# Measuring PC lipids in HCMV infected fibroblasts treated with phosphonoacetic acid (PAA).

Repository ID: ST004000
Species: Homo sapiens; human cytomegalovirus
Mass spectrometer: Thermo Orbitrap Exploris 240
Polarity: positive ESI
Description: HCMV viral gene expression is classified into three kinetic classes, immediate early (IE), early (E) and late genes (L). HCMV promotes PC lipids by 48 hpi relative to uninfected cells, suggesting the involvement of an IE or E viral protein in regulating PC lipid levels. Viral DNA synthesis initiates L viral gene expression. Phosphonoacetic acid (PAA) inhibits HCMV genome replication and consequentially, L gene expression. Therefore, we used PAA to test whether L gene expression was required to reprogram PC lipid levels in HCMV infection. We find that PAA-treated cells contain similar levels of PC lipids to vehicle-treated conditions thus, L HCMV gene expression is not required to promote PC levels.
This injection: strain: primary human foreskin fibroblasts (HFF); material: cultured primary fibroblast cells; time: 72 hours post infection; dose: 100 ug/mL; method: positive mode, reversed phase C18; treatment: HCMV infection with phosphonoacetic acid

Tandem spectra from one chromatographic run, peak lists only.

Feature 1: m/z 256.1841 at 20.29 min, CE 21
Mass	rel_int
125.1072	1
157.0796	1
194.0092	4
256.1841	100

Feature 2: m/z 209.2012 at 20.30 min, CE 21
Mass	rel_int
149.0233	4
167.0341	1
209.2011	100

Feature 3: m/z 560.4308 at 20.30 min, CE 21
Mass	rel_int
71.9147	62
158.9639	100
170.1539	76
180.0461	62
193.8204	66
269.1479	74
282.2178	66
307.1048	63
384.0739	68

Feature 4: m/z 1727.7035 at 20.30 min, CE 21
Mass	rel_int
202.0898	100
208.2311	68
208.7240	59
214.1616	62
289.8726	61
464.3956	78
667.9683	61
839.1069	71

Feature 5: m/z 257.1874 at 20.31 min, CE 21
Mass	rel_int
195.0129	3
257.1876	100

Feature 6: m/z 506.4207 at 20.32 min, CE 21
Mass	rel_int
70.0347	42
102.1276	63
116.1070	100
126.9115	43
356.1046	47
442.0749	43
460.3700	46

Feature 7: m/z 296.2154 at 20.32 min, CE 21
Mass	rel_int
90.9767	1
125.1072	22
207.1855	44
296.2154	100

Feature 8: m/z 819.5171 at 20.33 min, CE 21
Mass	rel_int
153.8033	68
156.1741	100
182.8162	71
184.1054	74
243.2561	64
262.8975	70
457.0552	68
503.2624	79
628.9609	68

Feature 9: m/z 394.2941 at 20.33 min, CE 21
Mass	rel_int
63.0697	30
137.9751	28
149.0231	34
150.0270	33
151.0283	32
209.1170	100
365.2211	32

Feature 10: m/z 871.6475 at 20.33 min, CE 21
Mass	rel_int
209.2014	100
253.0429	9
395.8664	10
454.1949	10
455.3629	9
503.9582	11
529.9327	9

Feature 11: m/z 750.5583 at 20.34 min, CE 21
Mass	rel_int
88.1121	100
750.5587	59

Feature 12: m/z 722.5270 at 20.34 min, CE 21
Mass	rel_int
113.1436	2
129.8938	2
166.9821	2
227.9308	2
369.6702	3
386.2311	2
495.2677	7
551.3273	22
607.3907	29
614.5263	2
663.4540	32
722.5259	100

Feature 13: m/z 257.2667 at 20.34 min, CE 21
Mass	rel_int
61.9198	1
72.1052	1
126.1114	1
134.1771	1
169.7881	1
194.0099	1
195.0128	3
196.0052	1
257.2669	100

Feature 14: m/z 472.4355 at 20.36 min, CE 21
Mass	rel_int
98.0095	40
102.1277	100
334.7290	38
361.2530	37

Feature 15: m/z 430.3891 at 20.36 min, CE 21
Mass	rel_int
60.0809	21
64.9774	14
98.9843	8
158.9641	100
182.1905	8
430.3895	15

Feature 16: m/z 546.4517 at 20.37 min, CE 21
Mass	rel_int
99.8766	28
104.0948	29
123.1473	34
156.1384	100
337.6747	32

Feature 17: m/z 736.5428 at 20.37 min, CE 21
Mass	rel_int
102.0373	3
153.8624	3
156.8103	2
238.1739	3
251.0318	3
313.1788	3
323.2852	3
350.8010	2
482.9692	3
551.3285	7
552.8395	3
607.3900	11
628.2002	3
663.4543	14
678.5483	3
736.5421	100

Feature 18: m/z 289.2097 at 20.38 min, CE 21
Mass	rel_int
54.9895	14
60.9763	17
85.1069	15
88.1121	100
184.8662	14

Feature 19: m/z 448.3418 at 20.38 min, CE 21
Mass	rel_int
74.0902	84
138.9872	87
230.8994	82
279.3469	98
395.3419	80
430.2422	100

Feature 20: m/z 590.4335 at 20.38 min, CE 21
Mass	rel_int
65.0465	14
93.0571	13
96.0161	12
102.1277	100
292.3122	14
410.7327	15
463.8874	12
590.4289	35

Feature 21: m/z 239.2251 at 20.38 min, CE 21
Mass	rel_int
55.0642	7
67.9752	10
102.1277	100
150.0113	7
211.1652	8
218.0776	8
239.2252	9

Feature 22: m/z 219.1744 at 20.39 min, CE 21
Mass	rel_int
79.0541	2
79.0895	2
126.1478	2
131.8895	2
202.0898	5
219.1742	100

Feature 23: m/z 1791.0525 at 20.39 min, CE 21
Mass	rel_int
150.6241	80
160.7697	86
200.1384	71
205.0704	71
257.6673	90
277.7631	85
277.9417	100
372.3564	76
374.5851	92
617.5090	79

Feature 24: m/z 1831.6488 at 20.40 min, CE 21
Mass	rel_int
180.3115	70
230.2790	76
252.7930	69
555.1193	73
652.7383	79
693.8575	100

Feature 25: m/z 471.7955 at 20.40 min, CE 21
Mass	rel_int
57.2970	64
61.3746	57
92.0869	60
102.1278	100
143.3877	62
234.4342	63

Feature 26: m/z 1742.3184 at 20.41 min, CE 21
Mass	rel_int
163.9616	22
203.0855	100
277.2620	22
637.8491	21
818.4345	21
950.8714	24
1130.4102	30
1441.3062	31
1445.7389	28
1503.0656	27

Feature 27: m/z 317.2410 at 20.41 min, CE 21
Mass	rel_int
53.0403	7
59.0180	8
102.1277	100
106.1437	8
111.1499	9
157.9984	7

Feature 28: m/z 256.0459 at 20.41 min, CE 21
Mass	rel_int
125.1072	14
194.0092	64
256.0461	100

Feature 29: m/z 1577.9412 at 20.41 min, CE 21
Mass	rel_int
551.3380	78
1148.4719	100

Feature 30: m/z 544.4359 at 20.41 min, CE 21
Mass	rel_int
71.9363	82
77.0497	68
103.1237	76
158.9639	99
227.0833	96
314.9079	100
521.8312	80

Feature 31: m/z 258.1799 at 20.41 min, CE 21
Mass	rel_int
59.9289	3
196.0042	10
258.1787	100

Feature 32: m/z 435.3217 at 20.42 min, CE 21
Mass	rel_int
56.9594	24
98.1354	30
98.9843	27
128.9339	24
256.2603	25
421.7084	26
435.3246	100

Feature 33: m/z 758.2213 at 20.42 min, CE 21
Mass	rel_int
149.0448	7
221.0841	5
225.0423	5
239.0951	5
281.0504	14
299.0612	28
341.0186	3
344.9760	5
355.0696	12
359.0281	12
361.9563	3
415.0378	13
429.0881	14
455.8255	3
503.1068	11
536.4893	3
707.2299	3
758.2212	100

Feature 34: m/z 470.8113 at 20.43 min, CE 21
Mass	rel_int
80.9479	62
152.8549	65
213.2601	71
361.0877	60
413.2664	100

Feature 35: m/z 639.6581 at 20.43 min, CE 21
Mass	rel_int
102.1277	100
103.1312	16
137.0581	11
286.8479	11
339.1971	13
492.5559	11
639.6602	28

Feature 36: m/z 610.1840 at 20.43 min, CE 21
Mass	rel_int
110.0383	9
110.0939	9
185.8928	10
221.0842	10
280.9327	10
355.0705	73
537.5367	16
610.1842	100

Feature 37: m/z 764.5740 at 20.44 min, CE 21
Mass	rel_int
102.1276	100
764.5735	37

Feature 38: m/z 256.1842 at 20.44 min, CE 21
Mass	rel_int
125.1072	1
194.0090	4
256.1839	100

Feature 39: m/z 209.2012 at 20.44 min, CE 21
Mass	rel_int
149.0233	4
167.0342	1
209.2010	100

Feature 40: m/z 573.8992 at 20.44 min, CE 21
Mass	rel_int
80.9478	100
82.1494	86
110.3866	83
210.7448	75
393.5540	82
544.1550	97

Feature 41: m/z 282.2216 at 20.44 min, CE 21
Mass	rel_int
56.0457	4
64.9658	4
282.2217	100

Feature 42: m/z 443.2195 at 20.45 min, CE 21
Mass	rel_int
60.0393	45
185.7863	56
258.1613	52
443.2199	100

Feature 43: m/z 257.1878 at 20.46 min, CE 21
Mass	rel_int
65.9566	1
141.0422	1
195.0126	2
196.0048	1
196.2229	1
238.1884	1
257.1874	100

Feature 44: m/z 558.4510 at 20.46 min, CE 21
Mass	rel_int
151.8131	51
168.9359	49
195.0920	58
225.9320	56
327.0479	56
358.2797	56
369.2976	77
386.9623	69
397.3293	100
526.7809	60

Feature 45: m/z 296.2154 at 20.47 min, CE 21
Mass	rel_int
90.9766	1
125.1073	23
207.1855	45
296.2155	100

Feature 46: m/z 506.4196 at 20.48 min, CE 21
Mass	rel_int
65.0753	84
125.0201	81
153.0958	76
256.9636	75
460.9254	78
479.4201	100
488.2620	88

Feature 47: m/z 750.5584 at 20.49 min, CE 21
Mass	rel_int
88.1120	100
750.5579	58

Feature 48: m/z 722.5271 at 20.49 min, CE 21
Mass	rel_int
93.0585	3
321.3803	3
495.2661	9
551.3283	13
607.3901	32
608.8547	3
663.4540	29
722.5263	100

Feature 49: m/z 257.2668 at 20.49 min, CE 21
Mass	rel_int
133.8766	1
136.9068	1
146.0963	1
195.0128	3
257.2669	100

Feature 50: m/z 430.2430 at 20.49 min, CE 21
Mass	rel_int
53.9714	6
60.0808	18
64.9775	17
74.0061	7
82.0331	7
83.9178	6
84.8758	6
98.9841	7
112.9417	6
158.9641	100
194.1960	6
206.8596	6
247.1777	6
285.0761	7
285.3142	7
430.2428	66

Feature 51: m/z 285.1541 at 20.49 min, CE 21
Mass	rel_int
116.9661	30
133.8775	7
159.0130	52
161.0773	7
162.0065	8
199.0440	10
201.0599	33
241.0912	28
243.1069	87
249.2216	9
285.1534	100

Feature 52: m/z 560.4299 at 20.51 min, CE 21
Mass	rel_int
67.9772	75
96.0924	66
124.0065	73
158.9632	83
170.1541	100
272.3424	71
344.8967	71
352.1303	75

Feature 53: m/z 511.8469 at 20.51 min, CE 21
Mass	rel_int
88.1122	67
89.0597	77
133.0861	68
326.8034	51
327.2016	100
487.8123	53

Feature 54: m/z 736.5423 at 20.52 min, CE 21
Mass	rel_int
101.9970	3
112.1025	3
215.0051	3
495.2663	4
528.2297	3
536.4528	3
551.3270	9
607.3909	10
663.4547	17
736.5428	100

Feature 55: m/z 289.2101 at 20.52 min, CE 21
Mass	rel_int
88.1121	100
125.9550	9
231.9436	9
245.7396	9

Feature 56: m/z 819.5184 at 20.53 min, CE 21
Mass	rel_int
114.0623	45
156.1749	100
202.1029	55
236.2983	53
350.6945	48
794.2343	52

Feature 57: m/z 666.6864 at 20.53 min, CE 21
Mass	rel_int
102.1277	100
457.1645	5
497.2721	5
531.0676	5
540.1492	5
543.4727	5
565.5665	16
666.6861	19

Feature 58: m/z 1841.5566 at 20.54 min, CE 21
Mass	rel_int
155.2995	85
177.8529	87
339.3344	86
350.8691	86
353.8071	89
1136.6820	92
1301.3770	99
1452.7578	100
1457.3801	100
1802.1401	99

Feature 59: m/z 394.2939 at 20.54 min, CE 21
Mass	rel_int
149.0233	45
150.0266	83
209.1172	100
394.2985	57

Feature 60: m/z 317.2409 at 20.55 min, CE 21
Mass	rel_int
52.9020	6
102.1277	100
221.2469	6
300.2810	6
